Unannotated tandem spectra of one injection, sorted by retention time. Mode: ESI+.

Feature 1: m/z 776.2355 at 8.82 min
m/z, Abundance
223.063, 243
266.999, 378
281.051, 392
299.062, 354
341.019, 256
355.068, 681
356.074, 257
371.100, 1000
429.089, 252
445.117, 492

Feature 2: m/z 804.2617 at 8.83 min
m/z, Abundance
133.984, 390
179.993, 346
355.072, 504
359.018, 469
385.203, 323
703.936, 295
746.479, 331
764.852, 323
783.478, 476
804.270, 1000

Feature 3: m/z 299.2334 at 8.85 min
m/z, Abundance
88.038, 609
88.059, 172
175.148, 102
237.104, 102
256.223, 1000
257.239, 170
264.282, 148
266.994, 110
279.237, 170
297.216, 160

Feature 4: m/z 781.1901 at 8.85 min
m/z, Abundance
142.159, 229
282.049, 235
300.066, 245
356.071, 191
371.102, 372
373.089, 279
429.083, 269
431.084, 227
504.136, 181
781.201, 1000

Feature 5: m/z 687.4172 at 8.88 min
m/z, Abundance
117.092, 42
173.155, 75
186.074, 40
214.163, 37
330.213, 58
431.081, 59
503.321, 40
685.426, 69
685.554, 68
687.416, 1000

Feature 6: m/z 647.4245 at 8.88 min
m/z, Abundance
117.090, 200
173.080, 216
194.999, 230
367.108, 276
535.292, 235
587.319, 204
593.364, 292
603.503, 216
645.367, 470
647.427, 1000

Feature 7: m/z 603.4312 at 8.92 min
m/z, Abundance
104.999, 144
194.992, 140
283.149, 148
313.235, 270
345.207, 333
419.226, 120
528.469, 124
601.484, 755
601.568, 893
603.431, 1000

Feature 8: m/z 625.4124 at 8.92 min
m/z, Abundance
218.986, 128
313.177, 135
335.216, 765
336.225, 120
385.194, 229
414.953, 111
584.500, 112
622.027, 410
623.386, 142
625.409, 1000

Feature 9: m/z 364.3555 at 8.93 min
m/z, Abundance
83.086, 164
125.130, 204
128.103, 342
141.171, 204
177.995, 187
185.081, 239
211.170, 180
344.322, 162
345.359, 162
364.355, 1000

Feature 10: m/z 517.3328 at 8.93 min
m/z, Abundance
83.097, 181
120.997, 173
207.207, 164
312.176, 1000
313.173, 384
331.192, 236
347.153, 177
353.196, 157
515.411, 402
517.339, 210

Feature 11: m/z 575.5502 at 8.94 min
m/z, Abundance
113.094, 135
123.114, 272
162.084, 125
500.450, 141
502.453, 241
503.461, 123
531.416, 290
573.452, 137
573.549, 455
575.552, 1000

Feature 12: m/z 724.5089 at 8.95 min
m/z, Abundance
493.251, 383
511.256, 174
549.310, 274
605.372, 266
623.387, 247
624.382, 230
661.434, 520
679.448, 1000
680.452, 690
724.505, 729

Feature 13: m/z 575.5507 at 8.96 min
m/z, Abundance
97.106, 107
128.027, 113
155.096, 104
405.234, 105
500.441, 192
501.444, 142
502.471, 245
531.415, 189
573.533, 318
575.548, 1000

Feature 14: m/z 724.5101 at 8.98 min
m/z, Abundance
493.252, 376
511.262, 237
549.321, 249
605.380, 383
623.376, 401
624.394, 225
661.441, 347
679.450, 1000
680.449, 283
724.505, 757

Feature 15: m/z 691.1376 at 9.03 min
m/z, Abundance
82.076, 40
297.083, 48
356.064, 81
357.068, 41
373.085, 41
431.094, 40
688.200, 36
689.180, 76
689.498, 51
691.139, 1000

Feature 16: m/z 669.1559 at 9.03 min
m/z, Abundance
223.058, 195
281.051, 319
297.082, 218
299.058, 417
355.070, 1000
356.070, 557
357.067, 274
371.103, 612
372.101, 340
429.096, 352

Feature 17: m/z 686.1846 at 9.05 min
m/z, Abundance
223.065, 495
281.052, 462
283.046, 372
299.068, 473
355.068, 1000
356.072, 420
371.101, 962
372.099, 597
430.086, 535
686.181, 854

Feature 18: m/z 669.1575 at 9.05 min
m/z, Abundance
223.064, 277
225.041, 143
266.999, 328
281.050, 339
282.047, 140
297.080, 150
355.069, 1000
371.095, 559
372.098, 180
373.094, 211

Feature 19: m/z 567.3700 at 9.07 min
m/z, Abundance
281.294, 195
282.277, 792
283.283, 130
299.308, 282
310.309, 737
311.316, 249
564.387, 195
565.466, 155
565.568, 993
567.364, 1000

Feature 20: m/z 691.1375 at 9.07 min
m/z, Abundance
164.104, 290
331.246, 348
347.114, 270
449.115, 252
462.251, 280
477.379, 314
489.296, 331
675.600, 471
689.489, 314
691.136, 1000

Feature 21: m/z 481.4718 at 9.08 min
m/z, Abundance
99.117, 177
153.104, 170
183.209, 175
198.155, 175
226.216, 254
281.300, 344
282.273, 474
299.303, 192
310.314, 195
481.474, 1000

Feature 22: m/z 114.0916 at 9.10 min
m/z, Abundance
97.065, 140
114.090, 1000

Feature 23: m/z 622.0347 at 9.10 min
m/z, Abundance
194.195, 72
245.223, 67
254.928, 81
309.958, 67
331.945, 66
355.278, 68
415.963, 67
540.005, 67
603.891, 73
622.025, 1000

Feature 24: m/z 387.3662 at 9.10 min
m/z, Abundance
151.092, 61
151.145, 63
165.161, 83
219.174, 105
287.258, 57
288.252, 70
367.339, 58
385.302, 100
385.341, 146
387.367, 1000

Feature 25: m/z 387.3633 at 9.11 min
m/z, Abundance
167.060, 488
177.163, 531
195.201, 586
220.178, 475
263.271, 790
285.005, 506
291.267, 722
371.359, 889
385.296, 969
385.347, 1000

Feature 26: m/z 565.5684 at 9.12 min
m/z, Abundance
111.115, 272
121.102, 264
211.028, 236
282.278, 1000
299.310, 486
309.326, 395
310.310, 745
423.395, 208
563.445, 253
563.510, 239

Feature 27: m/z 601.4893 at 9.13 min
m/z, Abundance
179.002, 260
194.998, 232
198.993, 189
229.001, 179
284.083, 172
528.469, 166
531.398, 198
532.425, 224
599.416, 163
601.488, 1000

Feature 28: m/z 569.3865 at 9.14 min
m/z, Abundance
282.293, 76
311.308, 68
312.239, 69
312.324, 62
313.179, 80
329.164, 52
330.191, 56
567.340, 72
567.401, 173
569.384, 1000

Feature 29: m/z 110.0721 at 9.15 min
m/z, Abundance
109.070, 34
110.068, 1000

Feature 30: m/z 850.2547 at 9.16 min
m/z, Abundance
267.000, 320
281.051, 336
285.007, 262
299.058, 377
341.015, 267
355.068, 914
356.067, 371
371.100, 1000
372.106, 339
445.121, 422

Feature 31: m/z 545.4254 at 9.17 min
m/z, Abundance
99.118, 258
111.115, 154
113.136, 154
183.212, 243
221.153, 153
274.199, 193
359.221, 205
529.434, 168
543.397, 190
545.419, 1000

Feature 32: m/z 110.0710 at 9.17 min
m/z, Abundance
99.514, 102
110.070, 1000

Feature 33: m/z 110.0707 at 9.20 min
m/z, Abundance
109.076, 1000
109.097, 51
110.055, 408
110.073, 797

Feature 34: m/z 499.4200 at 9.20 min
m/z, Abundance
97.098, 374
101.062, 349
111.124, 292
120.993, 660
122.991, 280
125.135, 425
224.121, 328
241.197, 307
475.404, 385
499.424, 1000

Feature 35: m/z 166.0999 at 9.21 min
m/z, Abundance
124.086, 259
166.098, 1000

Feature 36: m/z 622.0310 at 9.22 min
m/z, Abundance
176.013, 86
218.098, 92
263.232, 86
292.006, 86
298.098, 85
342.217, 105
362.258, 88
475.989, 160
477.991, 179
622.028, 1000

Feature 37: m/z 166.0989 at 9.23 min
m/z, Abundance
124.085, 395
125.081, 528
128.848, 42
148.083, 149
149.041, 128
166.101, 1000

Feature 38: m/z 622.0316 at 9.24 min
m/z, Abundance
87.095, 60
152.102, 47
352.016, 61
413.971, 47
501.304, 65
539.995, 50
561.336, 45
605.544, 47
619.501, 50
622.026, 1000

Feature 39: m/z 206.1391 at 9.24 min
m/z, Abundance
76.075, 133
160.087, 133
188.128, 121
206.135, 1000

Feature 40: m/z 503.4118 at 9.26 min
m/z, Abundance
77.005, 537
225.039, 224
232.141, 192
253.250, 205
422.958, 297
489.052, 192
500.416, 234
501.426, 547
501.462, 750
503.412, 1000

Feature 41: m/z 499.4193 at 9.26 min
m/z, Abundance
95.082, 655
97.099, 493
141.072, 535
151.140, 514
181.191, 725
208.218, 542
289.184, 444
469.333, 528
481.414, 416
497.402, 1000

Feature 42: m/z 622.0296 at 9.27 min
m/z, Abundance
205.985, 62
232.922, 61
331.952, 101
348.006, 74
351.949, 59
366.199, 64
433.992, 61
558.006, 67
619.451, 59
622.031, 1000

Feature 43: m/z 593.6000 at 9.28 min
m/z, Abundance
125.134, 58
281.290, 56
309.326, 247
310.307, 1000
311.310, 269
327.338, 289
328.339, 66
487.456, 62
591.537, 62
593.592, 576

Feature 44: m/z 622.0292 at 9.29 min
m/z, Abundance
210.915, 111
269.934, 153
331.978, 116
540.002, 123
558.505, 112
579.430, 108
607.386, 154
619.437, 141
619.607, 157
622.025, 1000

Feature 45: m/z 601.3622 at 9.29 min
m/z, Abundance
109.108, 25
123.115, 30
178.999, 59
194.997, 50
197.976, 27
229.013, 29
598.453, 27
599.422, 25
599.553, 27
601.354, 1000

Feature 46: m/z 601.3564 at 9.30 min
m/z, Abundance
164.973, 23
194.024, 17
194.991, 25
214.983, 16
229.004, 23
329.179, 25
465.461, 17
599.489, 18
599.547, 27
601.357, 1000

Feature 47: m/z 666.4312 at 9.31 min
m/z, Abundance
251.046, 255
383.138, 348
439.204, 366
495.260, 714
551.324, 859
552.323, 368
601.357, 264
607.388, 1000
608.399, 466
663.592, 257

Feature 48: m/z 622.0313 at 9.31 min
m/z, Abundance
111.114, 96
157.083, 120
252.930, 156
268.984, 98
383.132, 106
393.974, 106
455.983, 99
514.331, 98
619.413, 106
622.032, 1000

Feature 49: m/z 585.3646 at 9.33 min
m/z, Abundance
312.169, 56
313.178, 318
314.182, 26
345.152, 161
346.221, 23
347.146, 47
386.193, 27
528.377, 27
582.456, 25
585.357, 1000

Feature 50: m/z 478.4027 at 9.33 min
m/z, Abundance
82.989, 1000
95.088, 107
141.168, 150
170.202, 119
195.209, 112
251.175, 861
419.361, 771
420.366, 175
420.387, 167
436.313, 95

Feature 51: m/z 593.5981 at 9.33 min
m/z, Abundance
121.000, 112
289.185, 182
310.308, 1000
311.311, 188
327.333, 266
328.341, 85
405.271, 320
406.275, 85
591.475, 94
593.591, 972

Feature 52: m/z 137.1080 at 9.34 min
m/z, Abundance
79.023, 328
79.087, 129
130.958, 262
137.111, 1000

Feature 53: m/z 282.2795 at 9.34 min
m/z, Abundance
82.946, 144
99.082, 51
135.118, 259
182.118, 152
228.070, 156
241.265, 135
266.104, 109
282.276, 1000

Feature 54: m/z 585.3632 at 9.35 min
m/z, Abundance
295.171, 15
312.162, 22
313.181, 203
314.184, 33
345.153, 180
346.153, 25
347.151, 17
583.424, 22
583.491, 10
585.360, 1000

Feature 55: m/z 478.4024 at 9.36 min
m/z, Abundance
82.987, 1000
120.992, 427
139.149, 363
168.179, 319
169.207, 419
176.111, 375
193.197, 407
273.003, 327
419.362, 331
476.404, 581

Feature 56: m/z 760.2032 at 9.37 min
m/z, Abundance
223.063, 488
225.041, 269
266.999, 370
281.049, 486
299.061, 591
355.066, 1000
371.100, 710
372.099, 271
445.115, 256
760.198, 788

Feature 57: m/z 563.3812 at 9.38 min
m/z, Abundance
97.103, 274
120.994, 1000
169.194, 343
282.271, 609
283.283, 398
289.177, 251
290.188, 485
310.307, 427
327.333, 223
561.436, 223

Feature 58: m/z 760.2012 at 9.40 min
m/z, Abundance
223.062, 756
266.995, 669
281.053, 614
299.064, 497
355.068, 1000
356.067, 493
371.098, 738
372.101, 369
373.087, 359
760.199, 975

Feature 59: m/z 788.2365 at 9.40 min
m/z, Abundance
194.081, 129
200.237, 126
282.045, 128
355.063, 156
430.096, 129
469.395, 142
503.107, 149
785.840, 165
786.194, 157
788.230, 1000

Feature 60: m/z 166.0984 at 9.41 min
m/z, Abundance
120.067, 54
121.064, 175
125.081, 293
126.051, 195
148.086, 170
149.079, 121
150.096, 217
166.100, 1000

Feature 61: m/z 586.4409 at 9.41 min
m/z, Abundance
110.078, 438
111.064, 307
114.087, 361
247.060, 299
250.059, 549
472.447, 348
475.316, 660
531.380, 451
583.485, 504
586.443, 1000

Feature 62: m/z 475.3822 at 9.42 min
m/z, Abundance
102.984, 144
111.112, 50
120.994, 1000
121.997, 70
125.131, 42
139.006, 40
169.191, 61
289.180, 290
307.188, 68
475.382, 150

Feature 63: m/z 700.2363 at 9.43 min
m/z, Abundance
266.999, 498
285.003, 270
299.074, 231
355.071, 1000
371.102, 469
372.101, 629
373.098, 286
445.116, 287
645.359, 451
700.235, 228

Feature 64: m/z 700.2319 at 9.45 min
m/z, Abundance
271.005, 155
283.047, 199
341.022, 169
355.063, 400
356.069, 249
359.026, 227
371.098, 210
373.107, 174
645.377, 1000
646.360, 336

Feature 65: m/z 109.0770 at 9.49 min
m/z, Abundance
109.039, 196
109.075, 1000

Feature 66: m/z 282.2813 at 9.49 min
m/z, Abundance
97.105, 386
173.108, 438
223.241, 369
225.219, 358
229.123, 523
240.266, 1000

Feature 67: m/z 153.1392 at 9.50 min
m/z, Abundance
111.067, 161
153.140, 1000

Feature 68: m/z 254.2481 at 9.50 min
m/z, Abundance
97.063, 95
125.133, 124
128.106, 119
193.203, 85
195.213, 111
213.072, 116
254.245, 1000

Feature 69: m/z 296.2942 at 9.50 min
m/z, Abundance
97.103, 270
213.122, 105
254.160, 175
259.210, 123
296.292, 1000

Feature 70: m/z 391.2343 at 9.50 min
m/z, Abundance
101.062, 142
111.083, 186
141.091, 160
177.090, 658
207.097, 1000
238.134, 154
283.149, 678
283.175, 142
301.160, 186
359.196, 328

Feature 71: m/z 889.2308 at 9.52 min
m/z, Abundance
221.089, 242
239.097, 422
281.051, 364
341.019, 293
342.021, 298
355.069, 435
359.034, 357
429.086, 1000
431.090, 361
432.082, 283

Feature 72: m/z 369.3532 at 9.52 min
m/z, Abundance
109.130, 796
110.104, 602
131.079, 628
147.120, 1000
151.151, 885
195.208, 575
233.221, 770
248.244, 398
280.976, 513
367.364, 974

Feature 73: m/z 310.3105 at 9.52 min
m/z, Abundance
113.132, 347
144.073, 231
250.096, 347
268.284, 492
310.314, 1000

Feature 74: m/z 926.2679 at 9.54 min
m/z, Abundance
281.046, 402
282.048, 381
355.069, 994
359.027, 433
371.097, 1000
430.095, 423
445.120, 436
923.009, 546
924.266, 444
926.267, 325

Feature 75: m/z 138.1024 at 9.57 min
m/z, Abundance
79.026, 273
80.946, 38
112.073, 207
116.971, 210
138.104, 1000

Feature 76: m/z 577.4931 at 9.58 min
m/z, Abundance
101.072, 241
123.040, 165
138.125, 249
381.348, 199
517.460, 441
518.479, 483
519.471, 157
542.434, 147
575.495, 310
577.490, 1000

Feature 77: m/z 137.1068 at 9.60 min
m/z, Abundance
79.023, 530
91.051, 429
137.107, 1000

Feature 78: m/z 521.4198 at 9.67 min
m/z, Abundance
95.112, 107
141.993, 164
217.145, 197
299.064, 159
300.057, 109
436.973, 133
439.944, 197
459.454, 86
519.452, 280
521.412, 1000

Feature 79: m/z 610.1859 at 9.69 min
m/z, Abundance
239.093, 311
266.998, 309
281.052, 249
299.058, 197
355.066, 755
356.068, 492
373.078, 149
400.974, 190
577.138, 194
610.182, 1000

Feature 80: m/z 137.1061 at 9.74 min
m/z, Abundance
109.078, 429
110.070, 378
119.058, 1000

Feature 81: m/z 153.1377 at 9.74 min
m/z, Abundance
113.111, 241
129.977, 164
153.141, 1000

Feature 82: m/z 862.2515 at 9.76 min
m/z, Abundance
281.048, 101
372.105, 129
425.304, 94
429.087, 147
429.280, 94
804.027, 135
858.159, 119
859.649, 142
860.245, 79
862.250, 1000

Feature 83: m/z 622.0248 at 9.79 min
m/z, Abundance
176.036, 116
309.951, 124
366.264, 168
391.975, 127
413.983, 203
415.986, 144
455.985, 135
475.999, 183
619.426, 142
622.025, 1000

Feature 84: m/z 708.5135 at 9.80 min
m/z, Abundance
383.135, 241
439.199, 403
495.263, 795
496.265, 205
551.324, 709
607.387, 678
608.390, 240
663.448, 776
664.451, 245
708.506, 1000

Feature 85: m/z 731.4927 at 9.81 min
m/z, Abundance
439.171, 60
551.326, 113
608.382, 53
610.405, 50
663.455, 115
686.435, 646
687.441, 1000
688.436, 188
727.465, 73
728.418, 61

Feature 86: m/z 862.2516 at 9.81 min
m/z, Abundance
97.102, 361
198.093, 319
198.142, 375
198.183, 403
199.074, 340
199.144, 392
199.185, 531
201.110, 312
641.461, 316
862.260, 1000

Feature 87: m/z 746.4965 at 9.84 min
m/z, Abundance
83.059, 269
87.054, 188
439.203, 434
495.264, 709
496.268, 251
551.326, 385
552.327, 212
607.387, 354
663.450, 1000
664.453, 519

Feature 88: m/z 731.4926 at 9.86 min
m/z, Abundance
495.273, 46
551.335, 49
663.455, 54
686.441, 789
687.442, 1000
688.446, 348
689.455, 51
727.482, 59
729.482, 50
731.496, 392

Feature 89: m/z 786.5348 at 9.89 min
m/z, Abundance
123.093, 109
124.086, 1000
125.082, 482
439.204, 126
495.266, 265
551.328, 162
552.344, 105
607.386, 192
663.455, 431
664.456, 182

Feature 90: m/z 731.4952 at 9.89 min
m/z, Abundance
439.201, 231
663.462, 134
664.475, 121
686.441, 786
687.441, 1000
688.450, 292
689.451, 242
691.904, 132
727.478, 160
731.488, 974

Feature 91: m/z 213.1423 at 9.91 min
m/z, Abundance
129.050, 84
170.189, 99
170.218, 73
184.145, 45
195.124, 38
198.118, 56
213.140, 1000

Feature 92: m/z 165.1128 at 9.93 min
m/z, Abundance
107.067, 95
124.085, 165
125.993, 42
126.100, 102
148.088, 297
165.111, 1000

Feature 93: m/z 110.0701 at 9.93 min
m/z, Abundance
100.013, 262
110.073, 1000

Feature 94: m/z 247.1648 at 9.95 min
m/z, Abundance
119.061, 78
124.086, 1000
125.089, 89
125.120, 65
148.088, 111
149.084, 50
189.120, 68
206.139, 63
230.103, 65
247.165, 365

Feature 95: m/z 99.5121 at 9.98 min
m/z, Abundance
74.935, 168
78.999, 441
83.996, 333
88.005, 1000
89.005, 358
89.113, 90
91.006, 484
97.009, 713

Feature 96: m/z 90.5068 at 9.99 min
m/z, Abundance
78.998, 309
79.020, 158
79.996, 276
82.996, 113
84.019, 117
84.873, 40
87.004, 397
88.003, 1000
89.002, 652

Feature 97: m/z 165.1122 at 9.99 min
m/z, Abundance
84.957, 948
115.969, 272
125.961, 246
125.984, 576
134.961, 252
140.987, 272
143.995, 739
144.954, 241
157.049, 232
165.112, 1000

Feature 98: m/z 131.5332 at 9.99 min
m/z, Abundance
79.017, 396
90.912, 400
100.015, 433
111.020, 1000
112.019, 771
113.965, 621
115.962, 392
117.957, 425
118.964, 363
120.966, 612

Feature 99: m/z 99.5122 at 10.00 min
m/z, Abundance
74.937, 196
78.000, 179
78.998, 211
82.995, 107
87.003, 1000
88.004, 103
91.008, 136
96.009, 110
97.009, 288
98.008, 188

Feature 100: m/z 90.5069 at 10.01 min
m/z, Abundance
77.997, 302
79.000, 221
82.996, 109
83.994, 46
87.005, 272
88.003, 1000
89.000, 236

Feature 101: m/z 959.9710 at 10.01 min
m/z, Abundance
294.779, 109
370.884, 106
406.007, 128
661.703, 121
740.237, 125
821.646, 169
826.968, 126
835.144, 160
854.037, 109
959.962, 1000

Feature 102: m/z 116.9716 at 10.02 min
m/z, Abundance
92.947, 245
93.943, 217
97.953, 245
104.014, 364
108.962, 309
116.969, 1000

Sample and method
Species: Homo sapiens
Instrument: maXis
Clinical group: healthy, caries free
Dentition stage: Primary
Method: C18 reverse phase, ESI positive, maXis
Extract: methanol-water (4:1)
Material: saliva
Title: Children Saliva
Tags: Saliva Childhood Caries Health
